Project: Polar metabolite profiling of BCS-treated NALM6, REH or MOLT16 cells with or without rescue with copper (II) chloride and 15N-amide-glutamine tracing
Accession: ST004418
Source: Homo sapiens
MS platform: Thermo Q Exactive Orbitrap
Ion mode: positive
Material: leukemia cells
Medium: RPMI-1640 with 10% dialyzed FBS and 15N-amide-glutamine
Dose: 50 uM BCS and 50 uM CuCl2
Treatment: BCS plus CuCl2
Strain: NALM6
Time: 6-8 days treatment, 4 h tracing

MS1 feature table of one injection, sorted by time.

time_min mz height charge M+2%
19.80 672.697 8.2e4 - -
19.80 710.649 5.9e4 - -
19.83 324.828 2.5e5 - -
19.83 526.716 2.5e5 - -
19.83 80.954 2.1e5 - -
19.83 466.777 1.8e5 - -
19.83 344.838 1.6e5 - -
19.83 406.774 1.5e5 - -
19.83 488.760 1.4e5 - -
19.83 712.712 1.2e5 - -
19.83 650.714 1.1e5 - -
19.83 566.706 1.1e5 - -
19.83 239.139 1.0e5 - -
19.83 528.715 9.5e4 - -
19.83 648.650 9.4e4 - -
19.83 834.652 7.8e4 - -
19.83 176.866 6.5e4 - -
19.83 812.669 6.3e4 - -
19.83 912.626 5.7e4 - -
19.83 652.713 5.3e4 - -
19.85 404.776 5.3e5 - -
19.85 528.779 1.5e5 - -
19.85 160.908 1.4e5 - -
19.85 590.778 1.3e5 - -
19.85 750.665 1.2e5 - -
19.85 175.090 9.8e4 - -
19.85 688.666 8.0e4 - -
19.85 251.185 7.4e4 - -
19.85 730.686 7.3e4 - -
19.85 262.855 6.7e4 - -
19.85 194.118 6.4e4 - -
19.85 582.681 6.2e4 - -
19.85 772.647 6.0e4 - -
19.85 368.818 6.0e4 - -
19.85 647.709 5.4e4 - -
19.85 726.623 5.0e4 - -
19.88 504.734 1.8e5 - -
19.88 444.794 1.8e5 - -
19.88 728.687 1.5e5 - -
19.88 422.748 1.5e5 - -
19.88 162.905 1.3e5 - -
19.88 566.732 1.3e5 - -
19.88 462.742 9.9e4 - -
19.88 626.669 8.4e4 - -
19.88 768.639 7.9e4 - -
19.88 506.732 7.8e4 - -
19.88 630.729 6.6e4 - -
19.88 668.688 5.5e4 - -
19.88 172.112 5.1e4 - -
19.90 382.794 3.9e5 - -
19.90 218.866 2.6e5 - -
19.90 460.743 2.5e5 - -
19.90 606.753 1.8e5 - -
19.90 160.894 1.5e5 - -
19.90 384.792 1.2e5 - -
19.90 130.050 1.2e5 - -
19.90 608.750 7.9e4 - -
19.90 172.141 7.1e4 - -
19.90 128.107 6.8e4 - -
19.90 788.623 6.8e4 - -
19.90 160.893 6.4e4 - -
19.90 177.127 6.4e4 - -
19.90 928.601 6.2e4 - -
19.90 752.663 5.8e4 - -
19.90 446.793 5.3e4 - -
19.93 420.750 4.5e5 - -
19.93 250.050 2.0e5 - -
19.93 544.754 1.8e5 - -
19.93 520.708 1.7e5 - -
19.93 160.896 1.3e5 - -
19.93 176.868 1.2e5 - -
19.93 682.658 1.1e5 - -
19.93 544.689 1.0e5 - -
19.93 429.238 1.0e5 - -
19.93 604.690 8.2e4 - -
19.93 269.098 7.9e4 - -
19.93 620.660 7.9e4 - -
19.93 704.641 7.4e4 - -
19.93 302.808 7.0e4 - -
19.93 664.625 6.7e4 - -
19.93 338.830 6.7e4 - -
19.93 642.643 6.4e4 - -
19.93 279.100 5.3e4 - -
19.93 530.777 5.1e4 - -
19.95 260.857 3.2e5 - -
19.95 138.920 2.2e5 - -
19.95 644.705 2.0e5 - -
19.95 482.751 1.8e5 - -
19.95 628.731 1.8e5 - -
19.95 666.689 1.3e5 - -
19.95 438.722 1.2e5 - -
19.95 234.839 1.1e5 - -
19.95 746.661 1.1e5 1 -
19.95 646.704 9.9e4 - -
19.95 462.767 8.8e4 - -
19.95 176.882 7.7e4 - -
19.95 362.810 7.6e4 - -
19.95 322.856 6.5e4 - -
19.95 416.740 6.3e4 - -
19.95 213.099 5.6e4 - -
19.95 522.771 5.6e4 - -
19.95 844.614 5.4e4 - -
19.98 232.841 3.9e5 - -
19.98 180.872 2.9e5 - -
19.98 276.830 2.8e5 - -
19.98 622.723 2.0e5 - -
19.98 542.691 1.8e5 - -
19.98 560.724 1.8e5 - -
19.98 558.661 1.6e5 - -
19.98 582.706 1.5e5 - -
19.98 660.680 1.5e5 - -
19.98 498.726 1.4e5 - -
19.98 476.743 1.2e5 - -
19.98 662.678 1.1e5 1 -
19.98 161.050 1.1e5 - -
19.98 598.681 1.0e5 - -
19.98 478.715 9.9e4 - -
19.98 560.660 9.6e4 - -
19.98 562.722 9.2e4 - -
19.98 536.683 8.2e4 - -
19.98 484.750 8.1e4 - -
19.98 638.696 7.5e4 - -
19.98 119.040 7.5e4 - -
19.98 574.635 7.3e4 - -
19.98 784.613 7.3e4 - -
19.98 720.616 7.1e4 - -
19.98 522.707 7.1e4 - -
19.98 212.912 7.0e4 - -
19.98 850.622 7.0e4 - -
19.98 598.655 6.9e4 - -
19.98 698.633 6.3e4 - -
19.98 600.680 6.0e4 - -
19.98 494.690 5.7e4 - -
28.38 1060.641 5.1e4 - -
